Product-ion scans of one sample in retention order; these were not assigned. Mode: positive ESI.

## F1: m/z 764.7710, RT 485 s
- dominant: 764.771
- minor: 115.076, 117.091, 175.133, 409.265, 431.279, 467.310, 525.351, 554.370, 583.389, 612.414, 641.433, 761.265, 761.515

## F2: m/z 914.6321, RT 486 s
- dominant: 914.635
- intermediate: 117.092, 186.125, 438.289, 467.310, 496.330, 525.353, 554.372, 583.394, 911.625
- minor: 175.134, 409.267, 612.417, 641.430

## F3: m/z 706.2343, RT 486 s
- dominant: 706.233
- minor: 108.086, 117.091, 175.133, 233.175, 438.289, 467.309, 489.322, 496.331, 554.375, 583.392, 702.730, 702.977, 703.232

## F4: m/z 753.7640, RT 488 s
- dominant: 753.763
- minor: 117.091, 175.133, 380.243, 409.267, 438.287, 447.295, 467.310, 525.348, 554.370, 750.257, 750.511, 750.755, 751.015

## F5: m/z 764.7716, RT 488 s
- dominant: 764.770
- minor: 99.081, 117.091, 157.121, 175.133, 233.174, 467.314, 489.319, 496.331, 525.349, 554.373, 761.264, 761.517, 761.766

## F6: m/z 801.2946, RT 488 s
- dominant: 801.295
- minor: 99.081, 115.078, 117.091, 157.120, 175.132, 233.176, 389.251, 431.280, 797.538, 797.790, 798.043, 798.290, 798.542

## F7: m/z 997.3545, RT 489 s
- dominant: 997.353
- minor: 99.082, 115.076, 117.091, 157.123, 175.132, 526.343, 554.364, 613.418, 642.425, 899.963, 900.617, 933.967, 934.647

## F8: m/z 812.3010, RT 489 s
- dominant: 812.300
- minor: 115.076, 117.090, 157.122, 175.134, 186.126, 409.267, 438.289, 447.296, 525.349, 808.796, 809.047, 809.295, 809.552

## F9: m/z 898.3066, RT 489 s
- dominant: 438.288, 467.310, 496.331, 496.833, 525.353, 554.372, 583.391, 583.897, 612.415, 670.454, 894.950, 895.284, 895.620, 895.954

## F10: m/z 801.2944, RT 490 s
- dominant: 801.295
- minor: 117.092, 157.121, 175.134, 177.115, 186.125, 233.173, 438.288, 753.769, 797.538, 797.791, 798.038, 798.292, 798.539

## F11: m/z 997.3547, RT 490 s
- dominant: 997.355
- minor: 99.081, 115.076, 117.090, 157.122, 175.133, 467.309, 554.371, 591.389, 933.655, 933.977, 934.314, 948.652, 948.985

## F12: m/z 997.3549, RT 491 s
- dominant: 997.354
- minor: 117.090, 186.123, 233.172, 467.309, 613.403, 649.429, 899.960, 919.312, 933.649, 933.990, 934.649, 948.662, 948.987

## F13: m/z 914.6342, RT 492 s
- dominant: 914.632
- intermediate: 117.091, 157.122, 175.133, 409.266, 438.290, 467.307, 496.330, 525.353, 554.372, 583.393, 612.412, 641.432, 911.627

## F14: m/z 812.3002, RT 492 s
- dominant: 812.301
- minor: 99.082, 117.090, 157.122, 175.132, 380.249, 409.263, 496.332, 525.351, 554.373, 641.439, 809.048, 809.294, 809.550

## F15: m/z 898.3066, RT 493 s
- dominant: 117.091, 409.267, 438.288, 467.311, 496.332, 525.350, 525.852, 554.373, 583.393, 612.413, 894.952, 895.286, 895.620, 895.956

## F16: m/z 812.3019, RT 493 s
- dominant: 812.302
- minor: 99.081, 117.091, 157.122, 175.133, 233.175, 409.272, 467.308, 496.332, 497.335, 612.417, 790.040, 809.043, 809.304

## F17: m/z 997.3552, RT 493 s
- dominant: 997.354
- minor: 99.081, 117.092, 157.122, 175.133, 497.329, 526.339, 583.394, 583.905, 641.425, 933.648, 934.315, 948.994, 993.358

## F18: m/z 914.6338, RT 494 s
- dominant: 914.633
- intermediate: 117.091, 157.122, 186.125, 438.288, 467.310, 496.330, 525.353, 554.374, 554.874, 583.393, 583.897, 612.414, 641.436

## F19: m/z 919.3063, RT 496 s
- dominant: 919.306
- minor: 99.080, 117.091, 175.134, 233.177, 525.353, 554.369, 612.416, 899.624, 899.960, 900.292, 900.625, 915.297, 915.637

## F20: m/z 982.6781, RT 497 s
- dominant: 982.680
- minor: 99.082, 117.091, 157.123, 175.134, 233.176, 525.353, 598.898, 612.923, 649.435, 899.618, 900.975, 933.645, 933.987

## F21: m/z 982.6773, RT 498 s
- dominant: 982.680
- minor: 117.092, 157.122, 175.132, 496.331, 562.359, 649.429, 678.448, 899.627, 899.958, 900.286, 933.978, 934.307, 979.010

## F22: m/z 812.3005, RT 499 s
- dominant: 812.300
- minor: 117.091, 157.122, 175.134, 186.124, 380.246, 467.307, 496.336, 525.348, 790.286, 808.546, 809.044, 809.299, 809.550

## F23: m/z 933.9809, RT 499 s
- dominant: 933.981
- minor: 99.081, 117.092, 175.133, 233.175, 438.291, 460.301, 467.308, 489.325, 496.331, 525.350, 554.372, 583.391, 612.412

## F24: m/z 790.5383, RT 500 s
- dominant: 790.538
- intermediate: 787.031
- minor: 115.076, 117.091, 157.122, 186.124, 467.306, 489.326, 753.504, 753.763, 776.028, 786.789, 787.279, 787.531

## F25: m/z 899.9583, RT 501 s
- dominant: 899.959
- minor: 117.091, 175.133, 409.271, 438.287, 467.312, 467.813, 496.330, 525.351, 554.371, 554.872, 583.391, 612.416, 641.439

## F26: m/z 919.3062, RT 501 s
- dominant: 919.307
- minor: 117.091, 175.133, 467.313, 496.330, 525.351, 554.373, 583.393, 899.626, 899.958, 900.296, 900.624, 915.304, 915.634

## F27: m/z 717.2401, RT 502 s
- dominant: 717.240
- minor: 117.092, 175.133, 409.266, 431.282, 438.286, 467.307, 496.327, 525.351, 583.394, 713.737, 713.992, 714.235, 714.485

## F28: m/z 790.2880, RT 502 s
- dominant: 790.287
- intermediate: 787.036
- minor: 108.088, 117.092, 157.125, 175.134, 233.175, 554.370, 743.258, 786.527, 786.787, 787.290, 787.530, 787.783

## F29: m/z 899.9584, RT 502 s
- dominant: 899.958
- minor: 117.092, 175.133, 409.269, 438.290, 467.309, 496.331, 496.835, 525.352, 525.856, 554.370, 554.877, 583.393, 641.436

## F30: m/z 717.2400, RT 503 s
- dominant: 717.240
- minor: 117.091, 233.176, 438.286, 460.300, 467.810, 496.834, 525.356, 554.375, 583.399, 713.732, 713.983, 714.242, 714.489

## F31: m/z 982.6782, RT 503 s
- dominant: 982.679
- minor: 99.081, 115.078, 117.090, 175.133, 453.294, 554.370, 583.392, 899.963, 933.644, 933.969, 934.308, 934.656, 934.979

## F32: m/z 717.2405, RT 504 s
- dominant: 717.240
- minor: 117.093, 175.133, 467.308, 474.316, 496.829, 554.372, 583.397, 583.898, 612.413, 713.735, 713.987, 714.236, 714.490

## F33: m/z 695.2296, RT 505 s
- dominant: 695.227
- intermediate: 691.721, 692.222
- minor: 175.134, 380.248, 409.268, 438.284, 467.308, 496.330, 525.352, 554.372, 680.465, 691.972, 692.470

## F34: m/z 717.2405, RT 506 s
- dominant: 717.241
- minor: 117.091, 175.132, 186.124, 380.245, 467.308, 489.322, 525.355, 569.377, 612.410, 713.736, 713.983, 714.238, 714.486

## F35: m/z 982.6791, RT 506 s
- dominant: 982.679
- minor: 117.092, 157.122, 175.135, 504.322, 899.974, 919.305, 933.649, 933.973, 934.324, 934.644, 934.982, 979.338, 980.687

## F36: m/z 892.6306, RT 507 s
- dominant: 117.092, 186.125, 409.268, 438.289, 467.310, 496.328, 496.833, 525.350, 525.854, 554.372, 583.396, 612.414, 890.614, 890.946

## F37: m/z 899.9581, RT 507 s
- dominant: 899.958
- minor: 117.091, 380.250, 409.268, 438.287, 467.309, 496.330, 525.351, 525.854, 554.369, 583.393, 612.415, 612.918, 641.434

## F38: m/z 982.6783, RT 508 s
- dominant: 982.681
- minor: 87.044, 115.077, 117.092, 157.124, 175.133, 233.173, 525.349, 583.394, 649.436, 899.970, 933.644, 933.975, 934.307

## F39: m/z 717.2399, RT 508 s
- dominant: 717.240
- minor: 117.092, 175.132, 402.260, 409.269, 438.289, 467.312, 489.326, 518.342, 525.355, 554.372, 713.989, 714.235, 714.486

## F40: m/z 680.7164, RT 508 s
- dominant: 680.718
- minor: 175.132, 233.177, 244.166, 409.267, 438.285, 467.310, 468.315, 496.333, 525.352, 554.369, 554.875, 583.395, 677.467

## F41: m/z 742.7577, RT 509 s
- dominant: 742.757
- minor: 117.090, 157.122, 175.133, 438.287, 467.309, 496.335, 496.833, 554.369, 739.252, 739.503, 739.750, 740.004, 740.257

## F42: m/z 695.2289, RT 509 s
- dominant: 695.227
- intermediate: 691.719
- minor: 108.085, 117.091, 137.108, 195.148, 233.174, 380.249, 409.270, 467.309, 496.336, 691.970, 692.223, 692.473

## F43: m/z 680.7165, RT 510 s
- dominant: 680.717
- minor: 117.091, 175.133, 186.125, 233.173, 351.227, 380.245, 389.253, 409.768, 467.311, 467.816, 525.349, 525.858, 583.394

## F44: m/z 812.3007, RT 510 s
- dominant: 812.301
- minor: 115.076, 117.090, 175.133, 409.265, 438.289, 467.302, 496.329, 547.364, 670.450, 790.040, 790.535, 808.552, 809.047

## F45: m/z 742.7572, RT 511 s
- dominant: 742.757
- minor: 81.032, 117.091, 157.121, 175.133, 409.266, 438.291, 496.334, 525.352, 583.391, 739.254, 739.507, 739.758, 740.002

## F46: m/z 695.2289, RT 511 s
- dominant: 695.227
- minor: 108.086, 117.092, 175.132, 409.267, 438.287, 438.792, 467.308, 496.335, 680.467, 691.719, 691.973, 692.227, 692.469

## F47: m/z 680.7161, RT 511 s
- dominant: 680.716
- minor: 117.092, 175.135, 380.247, 389.257, 438.292, 467.308, 496.325, 525.347, 554.374, 583.398, 583.896, 677.213, 677.464

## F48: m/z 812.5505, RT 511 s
- dominant: 812.552
- minor: 99.083, 115.076, 117.092, 157.121, 175.135, 186.125, 438.289, 467.305, 496.326, 525.350, 583.388, 809.046, 809.539

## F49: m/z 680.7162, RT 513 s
- dominant: 680.715
- minor: 108.087, 175.136, 371.238, 409.268, 438.289, 496.332, 525.353, 525.857, 554.371, 554.880, 583.395, 583.889, 677.469

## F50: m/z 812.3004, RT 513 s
- dominant: 812.300
- minor: 87.045, 99.082, 117.093, 157.121, 233.173, 438.288, 438.791, 467.308, 496.328, 496.834, 525.350, 554.369, 808.796

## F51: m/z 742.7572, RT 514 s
- dominant: 742.757
- minor: 117.091, 175.133, 186.125, 233.174, 409.267, 467.309, 496.330, 583.390, 706.485, 739.250, 739.504, 739.752, 740.003

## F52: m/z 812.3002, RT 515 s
- dominant: 812.299
- minor: 99.080, 117.091, 186.124, 380.245, 389.249, 438.285, 467.312, 496.330, 525.357, 525.849, 808.797, 809.051, 809.551

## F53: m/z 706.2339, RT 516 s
- dominant: 706.234
- minor: 373.241, 409.268, 431.284, 438.288, 467.314, 496.330, 525.353, 554.374, 576.388, 583.393, 702.724, 702.979, 703.232

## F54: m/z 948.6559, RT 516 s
- dominant: 948.656
- minor: 115.074, 117.091, 157.121, 175.133, 409.270, 525.350, 899.619, 899.952, 900.300, 918.969, 919.308, 919.641, 919.971

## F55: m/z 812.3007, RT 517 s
- dominant: 812.302
- minor: 99.081, 117.092, 175.134, 380.248, 467.303, 554.874, 583.396, 612.917, 621.402, 808.564, 808.795, 809.048, 809.294

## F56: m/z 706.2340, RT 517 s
- dominant: 706.234
- minor: 108.087, 409.267, 431.282, 460.296, 467.312, 496.329, 525.350, 554.374, 583.388, 605.406, 702.728, 702.985, 703.230

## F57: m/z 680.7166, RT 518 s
- dominant: 680.717
- minor: 81.033, 115.078, 438.291, 447.289, 496.334, 505.330, 525.353, 525.855, 554.371, 583.395, 641.429, 677.219, 677.451

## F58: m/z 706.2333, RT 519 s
- dominant: 706.234
- minor: 117.091, 409.272, 431.283, 438.287, 467.311, 496.333, 525.352, 547.364, 554.375, 583.402, 702.732, 702.981, 703.230

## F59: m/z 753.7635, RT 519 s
- dominant: 753.763
- minor: 117.091, 409.270, 467.309, 496.336, 555.375, 583.396, 613.411, 641.437, 739.499, 750.260, 750.509, 750.759, 751.012

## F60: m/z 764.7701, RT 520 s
- dominant: 764.771
- minor: 115.075, 117.092, 157.124, 175.132, 409.270, 438.291, 641.441, 664.939, 742.758, 743.005, 761.270, 761.515, 761.765

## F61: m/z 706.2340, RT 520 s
- dominant: 706.234
- minor: 117.091, 175.132, 402.259, 409.270, 411.268, 467.311, 496.329, 525.353, 612.419, 702.733, 702.982, 703.233, 703.486

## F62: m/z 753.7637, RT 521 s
- dominant: 753.764
- minor: 175.133, 409.267, 438.287, 467.308, 496.331, 525.350, 554.367, 576.384, 612.406, 750.261, 750.515, 750.760, 751.017

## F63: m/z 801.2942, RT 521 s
- dominant: 801.294
- minor: 99.083, 117.091, 233.174, 496.331, 728.494, 753.763, 754.011, 797.530, 797.792, 798.041, 798.212, 798.296, 798.535

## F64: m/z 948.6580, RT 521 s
- dominant: 948.657
- minor: 117.091, 157.122, 409.268, 438.288, 489.322, 612.414, 899.621, 918.975, 919.311, 919.643, 919.979, 933.652, 933.982

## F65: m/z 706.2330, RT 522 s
- dominant: 706.233
- minor: 351.225, 389.250, 438.287, 460.301, 467.311, 489.325, 496.331, 518.344, 525.353, 583.394, 612.416, 663.451, 702.732

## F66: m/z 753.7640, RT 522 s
- dominant: 753.763
- minor: 99.082, 117.091, 380.247, 409.268, 438.292, 467.814, 496.324, 612.918, 641.436, 709.382, 750.259, 750.514, 750.761

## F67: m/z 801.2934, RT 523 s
- dominant: 801.293
- minor: 117.093, 157.124, 175.132, 409.264, 467.310, 496.327, 554.375, 612.921, 754.016, 797.796, 798.044, 798.289, 798.540

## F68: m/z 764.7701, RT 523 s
- dominant: 764.771
- minor: 115.076, 117.092, 175.132, 186.129, 467.312, 496.338, 583.390, 742.501, 742.752, 743.008, 761.268, 761.523, 761.764

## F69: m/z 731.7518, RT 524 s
- dominant: 731.752
- intermediate: 728.246, 728.499, 728.745
- minor: 117.090, 175.132, 233.175, 409.270, 438.289, 525.350, 717.242, 717.492, 728.999, 729.245

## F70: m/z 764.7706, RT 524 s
- dominant: 764.772
- minor: 87.044, 117.093, 467.303, 496.324, 547.360, 554.873, 605.408, 742.755, 743.262, 743.506, 761.265, 761.518, 761.759

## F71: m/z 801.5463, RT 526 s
- dominant: 801.545
- minor: 117.091, 157.123, 175.133, 233.174, 467.311, 496.334, 525.347, 554.372, 583.398, 621.415, 798.047, 798.301, 798.548

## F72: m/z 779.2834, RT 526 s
- dominant: 779.281
- intermediate: 775.781, 776.029, 776.281
- minor: 117.092, 743.014, 743.258, 764.514, 764.764, 765.020, 765.514, 775.531, 776.527, 776.776

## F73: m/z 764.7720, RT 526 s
- dominant: 764.771
- minor: 117.093, 409.266, 435.286, 455.300, 467.311, 525.354, 583.391, 742.505, 743.010, 743.262, 761.268, 761.518, 761.768

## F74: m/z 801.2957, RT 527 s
- dominant: 801.295
- minor: 117.092, 175.134, 525.348, 547.363, 612.415, 753.760, 754.269, 779.277, 797.539, 797.795, 798.038, 798.286, 798.543

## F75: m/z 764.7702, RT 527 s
- dominant: 764.769
- minor: 99.080, 117.091, 455.294, 583.397, 642.429, 742.760, 743.006, 743.259, 750.512, 761.264, 761.515, 761.760, 762.017

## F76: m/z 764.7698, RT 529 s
- dominant: 764.770
- minor: 175.133, 409.269, 447.293, 496.326, 525.345, 525.851, 554.371, 742.757, 743.005, 753.508, 761.270, 761.516, 761.763

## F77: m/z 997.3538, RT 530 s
- dominant: 997.355
- minor: 235.165, 438.290, 468.307, 563.386, 700.455, 729.492, 919.646, 919.980, 933.642, 933.989, 934.318, 934.644, 968.002

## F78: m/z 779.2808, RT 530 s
- dominant: 779.279
- intermediate: 775.773, 776.025, 776.273
- minor: 99.081, 175.132, 742.755, 743.008, 764.525, 764.765, 765.017, 775.522, 776.525, 776.776

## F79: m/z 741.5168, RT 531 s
- dominant: 739.001, 739.252, 739.502, 739.752, 740.001
- intermediate: 117.092, 157.121, 175.131, 380.248, 409.272, 438.289, 525.350, 554.375, 706.481

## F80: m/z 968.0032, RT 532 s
- dominant: 968.004
- minor: 115.074, 117.092, 175.135, 569.876, 914.966, 919.306, 919.637, 919.977, 920.312, 948.315, 949.001, 964.006, 964.331

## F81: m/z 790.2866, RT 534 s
- dominant: 790.287
- minor: 518.342, 742.764, 743.016, 743.263, 753.764, 754.014, 786.529, 786.778, 787.030, 787.281, 787.535, 787.791, 788.539

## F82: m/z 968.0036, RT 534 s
- dominant: 968.004
- minor: 87.046, 117.091, 525.851, 914.636, 918.961, 919.310, 919.632, 919.972, 948.325, 948.663, 948.992, 964.003, 964.332

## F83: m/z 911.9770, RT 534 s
- dominant: 117.091, 409.266, 438.287, 467.310, 467.810, 496.331, 496.834, 525.351, 554.372, 583.394, 612.414, 641.435, 909.961, 910.292

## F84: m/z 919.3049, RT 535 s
- dominant: 919.305
- minor: 409.270, 438.288, 467.309, 496.328, 525.353, 525.851, 554.373, 583.396, 612.414, 899.620, 899.956, 900.288, 900.625

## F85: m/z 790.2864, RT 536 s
- dominant: 790.288
- minor: 99.081, 117.091, 641.431, 743.012, 754.013, 776.026, 786.535, 786.780, 787.036, 787.291, 787.532, 787.786, 788.028

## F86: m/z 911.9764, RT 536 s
- dominant: 117.091, 186.125, 409.266, 438.291, 467.309, 467.812, 496.328, 496.830, 525.350, 554.373, 583.391, 612.414, 641.432, 910.293

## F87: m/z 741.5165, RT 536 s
- dominant: 739.001, 739.253, 739.502, 739.754, 740.004
- intermediate: 157.122, 409.270, 467.306, 496.330, 554.372, 612.415, 641.932, 706.235, 706.485

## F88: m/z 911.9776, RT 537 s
- dominant: 175.133, 409.267, 438.289, 467.310, 467.810, 496.332, 496.833, 525.351, 525.853, 554.372, 583.392, 612.418, 641.440, 909.959

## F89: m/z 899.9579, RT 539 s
- dominant: 899.958
- minor: 117.092, 233.175, 438.288, 496.330, 496.833, 525.353, 554.878, 583.392, 612.411, 612.917, 896.619, 896.852, 897.104

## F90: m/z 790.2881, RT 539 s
- dominant: 790.288
- minor: 233.176, 554.376, 742.758, 743.263, 753.766, 754.014, 775.784, 786.529, 786.781, 787.035, 787.286, 787.535, 787.791

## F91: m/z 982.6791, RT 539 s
- dominant: 982.679
- minor: 99.081, 117.091, 496.331, 591.388, 918.975, 919.302, 919.643, 919.986, 920.316, 933.647, 933.977, 934.313, 934.652

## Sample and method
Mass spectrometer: impact HD
Study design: An Akkermansia muciniphila biosynthetic gene cluster cloned in a vector (pCap05) was expressed in E. coli BL21. Extracts of BL21 cultures carrying the vector are compared with other cultures, the native Akkermansia, and media blanks to find the cluster's products.
Run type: blank
Study: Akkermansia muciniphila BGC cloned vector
